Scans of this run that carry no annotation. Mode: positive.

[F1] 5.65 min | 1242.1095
321.1090:100 322.1058:25 437.1957:27 537.3682:16 675.0894:14 695.0822:14 822.8943:14 984.2190:16 1002.1699:16 1005.0513:14

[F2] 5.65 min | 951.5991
344.8994:13 349.0032:13 373.9396:14 435.1590:20 437.1936:100 438.2008:21 448.2173:14 506.5070:14 537.3966:14 808.6605:18

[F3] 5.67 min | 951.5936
265.9715:25 359.0803:22 435.1692:43 436.1790:23 437.1948:100 438.1856:34 439.1870:25 486.9241:25 537.3885:39 538.4036:26

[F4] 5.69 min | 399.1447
148.0547:55 175.9605:33 214.0730:36 255.0639:48 295.0645:42 298.0837:31 299.0243:32 325.0631:36 357.1000:100 358.1530:36

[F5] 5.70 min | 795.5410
175.9552:17 202.2039:15 236.1641:20 315.0017:17 385.2580:19 507.2640:16 537.3888:23 541.6949:19 716.1437:17 795.5458:100

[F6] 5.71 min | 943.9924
261.0413:33 268.9595:30 318.1037:100 431.9471:37 476.9059:38 490.7745:38 537.4020:55 555.3336:37 575.4360:41 625.6515:31

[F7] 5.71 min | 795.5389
175.0377:15 181.9455:18 272.8544:18 343.1384:21 356.8999:16 382.0147:15 464.9124:16 465.7109:20 494.9057:22 795.5472:100

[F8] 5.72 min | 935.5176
147.1359:39 165.9250:45 225.8167:41 278.8872:51 393.1896:41 397.8761:37 537.3944:100 537.4337:46 539.3834:62 615.1570:37

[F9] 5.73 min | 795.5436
235.9959:11 391.1716:10 414.0763:11 430.1331:12 450.2419:11 465.8269:13 537.3879:14 605.0057:12 629.3658:12 795.5469:100

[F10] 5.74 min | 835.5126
321.1011:11 322.8066:13 343.1469:11 384.1611:10 536.1691:13 537.3959:100 538.3988:38 539.3981:16 708.9451:11 821.6669:13

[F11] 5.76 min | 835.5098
158.9698:19 288.9306:19 321.1107:20 340.2283:24 376.1634:21 494.1709:18 529.0267:19 537.3976:100 538.4022:37 539.4103:19

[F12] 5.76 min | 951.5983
303.1234:32 437.1927:100 438.1993:29 438.2615:19 439.3192:20 439.3426:21 537.3970:83 547.6077:21 679.3983:21 921.4830:20

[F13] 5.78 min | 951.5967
128.1022:17 419.2192:18 437.1947:100 438.2007:18 438.3202:19 439.3120:20 455.2134:20 537.3951:90 538.3978:44 539.3916:30

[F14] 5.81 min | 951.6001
276.2016:25 279.1898:31 280.0452:29 437.2013:100 437.2539:31 438.1982:30 466.9703:28 537.3946:80 580.3209:26 732.7709:25

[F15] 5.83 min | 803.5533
289.1441:6 290.1826:6 369.2015:5 372.7243:5 473.2620:6 536.6624:6 537.3946:100 538.2450:6 538.3997:56 539.4005:16

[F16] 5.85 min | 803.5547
128.9551:13 226.9478:10 356.4299:12 385.1837:12 526.2196:11 537.3961:100 538.3975:54 539.3965:16 540.4003:14 592.1119:10

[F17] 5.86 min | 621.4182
300.9166:16 325.2714:16 350.2160:18 379.1220:18 389.4570:18 393.1499:19 537.3864:19 617.3603:15 619.1270:18 621.4173:100

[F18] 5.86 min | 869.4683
226.9533:43 338.8896:23 362.9372:20 387.1784:20 509.0944:22 537.3031:24 537.3946:100 538.4130:37 539.3881:21 540.3800:21

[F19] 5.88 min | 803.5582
135.0047:14 206.0855:16 233.1005:13 291.1914:14 483.7845:14 537.3943:100 538.3935:73 538.5402:18 539.4505:14 661.9258:17

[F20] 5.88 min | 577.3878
127.1264:73 155.1064:77 168.9406:100 240.9700:88 271.2491:67 284.0291:75 343.1309:65 416.7899:77 550.4943:67 556.5910:100

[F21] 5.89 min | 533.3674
125.0258:31 143.0164:55 143.8685:24 197.1417:31 290.9571:25 354.8160:24 369.1950:26 419.1785:26 486.6868:34 533.3633:100

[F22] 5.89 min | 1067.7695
140.9613:31 532.0660:33 553.3770:100 554.3442:29 555.3676:31 556.3675:31 759.3530:40 764.1318:47 793.6863:29 1004.2367:31

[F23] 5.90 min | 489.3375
162.9364:22 221.8919:21 265.0827:26 281.0784:21 365.1345:21 373.8431:20 389.2293:21 401.1778:29 454.3178:23 489.3400:100

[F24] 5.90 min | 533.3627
199.1645:66 251.0828:36 341.0694:42 354.8760:37 403.1815:36 415.8641:34 438.9575:45 473.2661:45 502.9519:36 533.3699:100

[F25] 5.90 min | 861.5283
240.9255:10 345.2133:21 347.1165:11 347.1371:22 380.7592:12 383.8841:13 537.3957:100 538.3978:49 538.4479:14 539.4099:13

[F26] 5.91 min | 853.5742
109.0500:25 175.9578:21 226.9545:25 337.0987:23 338.1438:26 427.8740:23 502.7957:24 537.3969:33 538.4063:29 853.5787:100

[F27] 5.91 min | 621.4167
134.9816:77 160.9457:79 240.0336:77 240.9564:81 242.9547:87 258.9617:94 315.1818:71 354.8648:79 411.8395:100 538.3857:90

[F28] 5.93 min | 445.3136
109.1394:34 232.8784:45 316.8624:35 324.2205:40 329.2354:39 333.1653:55 384.1532:41 389.1547:29 437.1954:30 445.3123:100

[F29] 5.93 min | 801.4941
156.9860:20 251.1270:21 298.8453:21 410.8828:19 449.8280:20 488.7878:25 537.3957:47 539.3966:25 655.3522:20 801.4918:100

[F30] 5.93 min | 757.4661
156.0821:14 214.1078:12 222.9099:13 230.1060:11 327.9474:11 475.9282:11 513.2703:11 537.4005:13 710.0740:11 757.4734:100

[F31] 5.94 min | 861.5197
159.0927:30 367.1620:27 371.1619:39 445.0959:28 502.1131:28 537.3924:100 538.3930:58 538.4347:32 599.1010:31 603.3862:32

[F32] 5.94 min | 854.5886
301.0237:47 339.1277:47 341.2164:47 386.1765:58 395.2285:47 537.3883:53 538.3725:53 559.4213:69 646.7750:58 854.5938:100

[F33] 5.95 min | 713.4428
133.9891:10 236.9538:11 357.1441:11 375.2027:10 391.3682:11 462.3238:11 479.2424:11 537.4092:15 561.1501:10 713.4457:100

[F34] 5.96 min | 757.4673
122.9360:24 296.9936:18 303.1441:25 332.8457:22 371.1596:40 407.1861:29 537.4092:18 538.3924:19 564.7437:19 757.4704:100

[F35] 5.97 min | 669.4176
138.0301:5 142.0599:5 155.0667:11 195.0571:6 229.1155:6 355.1198:5 421.2348:6 446.1177:7 537.3921:13 669.4186:100

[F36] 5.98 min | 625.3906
135.0047:6 155.0717:6 171.0699:6 199.0929:10 271.1475:5 276.2180:6 422.8662:5 536.0353:6 589.9928:6 625.3921:100

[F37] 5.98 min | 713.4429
135.0024:29 275.1176:29 393.1461:31 429.9308:29 537.4050:28 537.9309:28 562.5845:29 664.4836:31 677.7859:28 713.4451:100

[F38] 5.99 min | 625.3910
156.0806:8 232.0936:9 275.0977:8 287.1470:11 339.2157:12 373.1738:9 392.2089:8 553.3016:9 623.3286:8 625.3913:100

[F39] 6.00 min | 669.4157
166.0407:42 181.1195:36 275.2364:46 301.1721:29 405.1701:32 429.2542:30 446.1175:75 597.1496:37 667.4006:32 669.4133:100

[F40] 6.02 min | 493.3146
159.8063:21 171.0638:39 172.0695:24 190.2091:21 200.1036:22 243.1237:20 369.1207:23 386.1606:22 387.1468:22 493.3103:100

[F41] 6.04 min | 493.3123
171.0639:21 232.0791:10 232.1076:11 243.1190:10 246.0966:11 302.2682:12 326.6656:11 405.1621:12 406.1884:10 493.3152:100

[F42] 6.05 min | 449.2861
127.0382:20 255.0849:18 256.9798:16 273.0615:19 387.1511:32 405.1421:20 423.2838:16 424.2097:20 447.4000:18 449.2869:100

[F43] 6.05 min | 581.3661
200.0897:37 219.0107:29 266.1694:33 297.1035:31 358.1605:35 389.1626:31 397.8443:33 411.1588:36 463.2744:37 581.3716:100

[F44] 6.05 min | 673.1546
154.0419:61 156.0448:28 166.0512:41 167.0472:32 168.0416:49 265.0904:73 267.1021:28 446.1195:100 448.1068:34 539.3922:31

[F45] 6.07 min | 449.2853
127.0413:27 176.9442:38 217.1065:23 354.9102:23 366.1564:24 383.1490:37 405.2187:28 420.1902:28 439.5045:24 449.2890:100

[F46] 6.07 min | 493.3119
184.1105:21 219.0316:19 276.1522:20 325.0206:23 357.1372:22 365.1402:29 406.1768:21 429.2012:20 491.3086:36 493.3108:100

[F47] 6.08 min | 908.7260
185.8782:23 271.9710:19 283.9390:23 311.1284:22 357.1597:33 372.1600:19 394.3314:100 395.2132:21 395.3341:53 551.7145:20

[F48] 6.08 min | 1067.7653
170.9543:35 226.9518:47 371.1624:37 394.3195:41 397.1940:42 506.8299:36 553.3680:100 554.3356:38 647.6771:44 720.3209:37

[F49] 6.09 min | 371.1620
100.1146:42 101.1174:26 128.1360:12 136.9985:13 142.1598:100 151.1463:11 202.1798:29 268.2809:11 284.2674:11 369.1402:11

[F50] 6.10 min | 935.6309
146.9848:27 221.0509:18 321.1453:50 419.1726:18 419.1926:12 421.2339:100 422.2391:37 424.2179:10 537.3935:20 743.8681:10

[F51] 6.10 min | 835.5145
322.1454:33 336.1218:34 369.2396:39 377.8637:32 412.9632:33 466.8411:54 537.3989:100 704.0200:41 767.5027:36 817.2172:41

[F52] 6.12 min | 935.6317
146.9814:11 192.9443:9 221.0551:12 291.9488:7 321.1448:28 322.1399:9 419.1808:33 421.2318:100 422.2386:33 518.9392:16

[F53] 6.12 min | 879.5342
321.1382:12 365.1333:100 366.1394:35 387.8085:11 421.2217:11 517.2857:11 534.6666:10 537.3963:65 538.4028:20 540.3976:14

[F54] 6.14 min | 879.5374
120.1601:11 163.0353:10 226.9542:10 365.1359:100 366.1400:47 499.0399:10 537.4020:21 538.3950:22 539.5375:11 605.8666:11

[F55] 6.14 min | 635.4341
136.9354:22 158.9695:20 224.0104:21 316.9222:18 357.1523:28 376.1280:16 409.1413:14 569.3163:15 587.7170:15 635.4321:100

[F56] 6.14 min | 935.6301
147.1212:16 214.9558:17 321.1383:13 419.1827:100 420.0870:18 420.1869:30 421.2328:75 422.2488:16 537.3983:20 565.2113:14

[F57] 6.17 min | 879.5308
363.1722:11 365.1366:100 366.0834:8 366.1400:16 367.1376:10 371.1598:14 382.8941:8 385.1773:8 537.3888:19 538.4001:11

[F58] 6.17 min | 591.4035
371.1544:48 371.2116:53 389.3037:41 429.1180:36 449.2328:41 538.3969:44 545.3276:43 589.2627:42 589.8909:53 591.4084:100

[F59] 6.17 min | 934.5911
167.0908:20 240.9131:18 248.8862:19 321.1564:18 330.9565:28 358.1453:22 419.1833:100 420.1894:20 425.3005:17 838.5987:17

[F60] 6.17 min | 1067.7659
342.2943:45 371.1502:33 407.6817:37 416.1400:25 553.3698:100 553.4750:36 554.3839:34 765.2598:32 981.0671:31 1022.2281:34

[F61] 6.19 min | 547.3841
97.9539:79 178.0896:52 336.9981:100 371.1620:79 386.4700:93 389.1548:59 412.7530:68 415.7505:59 444.6595:61 510.1774:66

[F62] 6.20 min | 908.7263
293.8159:14 391.2935:13 392.3185:20 393.3198:13 394.3276:100 394.4116:12 395.3326:31 396.3509:14 537.3861:27 538.3953:13

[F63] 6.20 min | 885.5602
285.9814:28 311.1281:40 352.9142:34 371.1634:100 373.9663:31 389.1726:36 456.1609:31 488.9068:29 504.7792:35 537.3976:73

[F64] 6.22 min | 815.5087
299.0826:22 368.8460:22 381.1440:23 385.1840:23 396.8765:25 537.4022:100 540.4331:25 595.8668:22 682.7904:29 745.2480:25

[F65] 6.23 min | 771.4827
191.0697:10 214.1170:10 222.9074:12 268.1184:11 331.1687:16 399.3827:10 435.2051:9 444.7986:10 719.2640:9 771.4890:100

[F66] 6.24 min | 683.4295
173.0975:16 209.0882:18 234.9884:21 243.1212:17 338.0334:20 360.9009:17 537.3953:19 577.1042:17 679.4720:17 683.4373:100

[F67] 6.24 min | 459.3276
159.8621:68 176.1615:51 216.0610:100 280.8687:52 301.9504:63 320.6580:60 341.2502:57 372.1707:75 450.0779:65 457.3541:70

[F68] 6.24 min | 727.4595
155.0720:10 175.0011:11 240.9630:9 260.1260:10 421.2409:14 452.3736:10 537.4333:11 572.8234:9 642.3699:15 727.4621:100

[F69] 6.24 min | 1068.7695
288.9141:44 313.1814:80 371.1662:48 421.2395:42 537.3893:44 542.9472:38 551.4203:38 553.3857:100 554.3948:52 781.9401:40

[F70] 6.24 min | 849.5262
163.8424:22 170.0889:20 252.9885:22 332.1169:20 336.1515:26 371.1608:47 537.3937:100 538.3969:32 539.4027:42 808.0032:27

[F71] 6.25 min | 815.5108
165.0522:5 211.0642:4 301.1394:6 357.1524:4 533.2361:4 537.3956:100 538.2642:4 538.3990:57 539.4039:18 540.3954:7

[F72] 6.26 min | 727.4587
188.0636:5 243.9349:5 303.1481:5 371.1717:5 391.1991:5 418.0105:5 463.2567:5 537.4036:6 641.3514:5 727.4601:100

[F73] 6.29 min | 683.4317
142.0576:12 170.0939:7 183.0937:7 190.7960:7 243.1180:8 380.8526:8 537.3989:9 544.7845:7 562.4998:8 683.4339:100

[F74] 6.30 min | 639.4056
140.0790:6 141.0559:5 155.0686:6 171.0570:8 186.0897:5 230.1228:5 271.1556:6 283.2583:5 553.3298:7 639.4067:100

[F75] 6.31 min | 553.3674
165.9327:11 218.8400:14 283.2281:13 287.1496:11 313.8089:13 425.2001:13 465.2561:22 466.2494:13 514.3306:13 551.3568:100

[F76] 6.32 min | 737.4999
119.9989:11 126.8909:11 309.1303:13 350.8832:12 454.8229:14 480.1014:11 537.3937:12 647.3726:11 672.6970:12 737.4981:100

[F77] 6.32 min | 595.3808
155.0685:6 156.0773:5 186.0858:5 188.0718:4 199.0995:5 243.1207:9 259.1080:5 385.1794:5 509.2778:5 595.3865:100

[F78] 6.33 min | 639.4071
155.0689:15 227.1198:12 326.1915:12 347.1691:12 419.2403:13 475.3517:12 529.5219:14 553.2932:12 554.3090:12 639.4103:100

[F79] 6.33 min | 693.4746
173.0739:8 211.0988:9 215.0849:7 244.0095:10 264.8920:9 277.2249:10 371.1694:18 546.3796:9 557.3011:8 693.4774:100

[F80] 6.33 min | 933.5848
120.0078:8 179.0712:8 372.2983:8 417.2702:9 419.1795:17 420.1989:8 537.3969:100 538.4003:33 539.3969:11 869.6251:8

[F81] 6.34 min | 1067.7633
243.9380:25 316.1866:27 408.3699:29 537.3835:32 539.3943:44 553.3726:100 554.3741:60 555.3491:29 586.7783:26 891.6131:27

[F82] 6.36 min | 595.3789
142.0602:17 155.0696:16 158.9776:14 159.1006:14 171.0611:16 199.1032:20 399.1841:16 537.3821:15 538.4030:14 595.3837:100

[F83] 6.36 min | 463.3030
147.0783:12 187.0607:12 189.0230:17 232.9458:18 339.0589:14 339.1799:13 377.2187:13 410.1741:11 419.1886:12 463.3032:100

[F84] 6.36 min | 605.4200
148.9549:5 260.1455:5 267.9328:5 325.6923:5 384.3882:6 531.3422:5 537.3918:6 538.3937:8 571.8430:5 605.4264:100

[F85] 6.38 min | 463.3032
199.0943:8 241.9894:6 262.9903:9 315.1924:6 366.1521:6 379.2112:6 385.3033:7 401.1822:9 434.3619:9 463.3047:100

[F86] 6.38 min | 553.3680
127.0344:18 188.0660:15 189.2333:14 199.0903:17 200.0953:20 313.1781:15 332.2034:15 465.2571:17 551.3600:100 553.3672:27

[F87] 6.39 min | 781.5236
278.8805:33 349.0141:30 371.1811:31 372.1710:33 373.1738:30 430.3848:33 537.3906:28 607.9022:35 673.0065:28 781.5306:100

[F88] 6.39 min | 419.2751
111.9118:20 165.0468:14 198.0062:16 279.9817:14 293.1373:24 294.1366:15 298.9382:13 324.1775:14 333.1650:15 419.2769:100

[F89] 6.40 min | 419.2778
100.8989:13 138.1259:20 141.0889:17 155.0667:21 222.9901:19 283.0973:19 293.1334:19 317.0819:14 376.8775:22 419.2765:100

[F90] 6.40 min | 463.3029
186.0842:15 199.1018:18 224.0881:16 230.0532:18 383.1355:18 385.2989:30 399.1471:18 401.1649:15 427.9067:18 463.3036:100

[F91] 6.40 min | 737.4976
225.1201:15 233.8329:14 292.9191:16 351.8828:18 439.1495:14 537.3781:24 538.3737:15 641.5818:15 703.0640:14 737.4990:100

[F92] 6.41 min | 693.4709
162.9442:9 261.1794:9 312.8891:10 313.1884:13 371.1619:14 413.2622:10 482.2795:10 530.3547:10 560.3958:9 693.4786:100

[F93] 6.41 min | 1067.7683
216.9302:16 313.1755:23 315.7154:19 336.3770:14 379.7227:14 383.1940:13 457.1260:13 553.3762:100 554.3846:37 555.3883:22

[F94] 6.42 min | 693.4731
170.0936:7 309.0040:11 350.8567:8 355.8850:9 371.1605:15 375.2062:7 585.7071:9 598.3266:7 602.7503:7 693.4693:100

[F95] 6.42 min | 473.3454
121.1002:8 165.0850:7 274.0751:8 320.0373:15 366.1708:12 386.1840:9 391.2931:8 429.1796:10 471.3322:16 473.3433:100

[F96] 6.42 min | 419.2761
127.8296:27 163.9795:36 171.9598:35 244.7338:25 295.1510:27 333.1541:16 402.1866:22 410.9591:44 416.7124:17 419.2811:100

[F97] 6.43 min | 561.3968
196.1173:39 227.2422:53 284.2772:55 285.3352:34 310.0089:28 371.1730:35 385.1833:29 485.2962:34 559.3455:44 561.3959:100

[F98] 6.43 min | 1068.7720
294.9356:16 387.1517:16 534.3588:13 537.3811:14 538.4012:17 551.4062:15 553.3817:100 554.3768:25 555.3437:23 555.3872:16

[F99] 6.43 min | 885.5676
231.7558:20 359.1665:21 367.3676:18 371.1611:100 371.2267:21 372.1574:20 375.2561:19 500.8870:25 537.3931:40 883.6230:18

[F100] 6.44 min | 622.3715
152.9204:41 193.9105:42 240.9534:100 242.9576:54 336.2090:44 411.1391:71 538.4113:60 579.3491:55 581.3417:39 620.4024:46

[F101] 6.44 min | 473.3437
266.0331:10 296.3218:9 300.0094:9 305.1504:10 331.1197:9 351.1427:10 383.1631:9 388.1565:9 444.9323:13 473.3457:100

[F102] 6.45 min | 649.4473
175.0930:7 306.1978:7 403.2036:8 415.1379:8 421.2756:8 445.4866:7 473.1535:7 538.3833:11 555.2631:6 649.4487:100

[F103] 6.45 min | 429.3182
191.1189:13 258.9777:15 263.7946:13 285.8333:14 291.7011:15 307.9067:13 311.2871:12 384.1766:17 404.2292:12 429.3206:100

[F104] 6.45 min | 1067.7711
175.0403:18 231.9560:18 303.8550:22 313.1853:27 486.9372:17 537.4003:21 552.4247:18 553.3749:100 554.3766:38 555.3769:25

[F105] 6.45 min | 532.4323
161.0316:84 162.9796:80 216.9890:100 218.9842:76 262.1196:85 366.1788:76 386.1805:82 403.1740:71 431.2524:75 446.1422:73

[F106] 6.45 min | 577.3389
157.0035:55 186.9514:55 222.9516:100 240.9667:59 301.1308:59 372.1787:78 409.1339:62 456.3181:81 536.1321:56 575.3642:63

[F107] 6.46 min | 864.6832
257.0595:17 289.1505:19 346.9017:17 348.8766:21 350.2791:100 351.2847:28 368.2994:17 537.3984:41 538.4249:20 638.7673:19

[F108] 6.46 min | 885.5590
131.9672:23 200.9267:24 243.9377:18 253.0039:18 316.9014:18 371.1625:100 372.1672:48 375.2426:20 537.3880:40 746.1388:18

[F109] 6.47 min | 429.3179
107.0187:14 116.0510:12 165.8893:12 216.9775:16 253.1721:11 312.1333:13 312.3013:13 403.9697:14 411.2183:11 429.3212:100

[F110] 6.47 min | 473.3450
113.9657:58 115.9652:57 167.0988:65 171.9785:65 245.0209:44 251.0831:51 257.1556:49 268.0857:45 280.9787:47 473.3416:100

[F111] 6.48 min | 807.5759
165.0188:10 216.9805:9 226.9338:10 239.1282:10 281.7967:11 426.8994:9 537.3939:100 538.3941:35 539.3979:24 805.1049:13

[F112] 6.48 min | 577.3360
168.9395:40 172.8592:47 242.9491:40 314.3595:46 353.7788:39 371.1653:59 392.8467:38 409.1436:58 575.4147:100 575.7612:44

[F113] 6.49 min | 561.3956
132.9912:6 214.9971:5 217.1034:5 245.1111:5 272.7460:5 290.9607:5 437.0999:6 437.3496:5 441.5259:5 561.4008:100

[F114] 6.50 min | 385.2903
145.9626:19 216.7839:2 311.0018:13 336.8740:10 351.3606:13 383.3386:13 385.2900:100

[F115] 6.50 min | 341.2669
115.0902:25 142.9462:32 144.9640:26 145.1006:24 169.1167:36 180.9938:34 216.9891:28 217.9870:33 240.2342:27 341.2710:100

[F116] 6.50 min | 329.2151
116.9295:100 117.0716:54 129.0750:57 148.9546:66 164.9369:56 171.0869:61 234.9820:59 243.1551:63 281.0519:54 287.0663:56

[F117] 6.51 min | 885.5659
371.1612:100 371.2618:42 374.1974:42 385.1527:38 389.1313:42 433.8728:42 444.1058:48 537.1190:38 537.3906:70 560.8394:41

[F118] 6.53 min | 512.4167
104.9999:9 115.0241:54 116.0208:9 127.1533:9 133.0315:11 143.0163:100 144.0229:10 161.0281:17 329.0223:9 476.3406:10

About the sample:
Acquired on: maXis
Material: natural product library compound MLS001141329
Run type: standard
Method: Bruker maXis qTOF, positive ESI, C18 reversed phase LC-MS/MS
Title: NIH Natural Products Library
MassIVE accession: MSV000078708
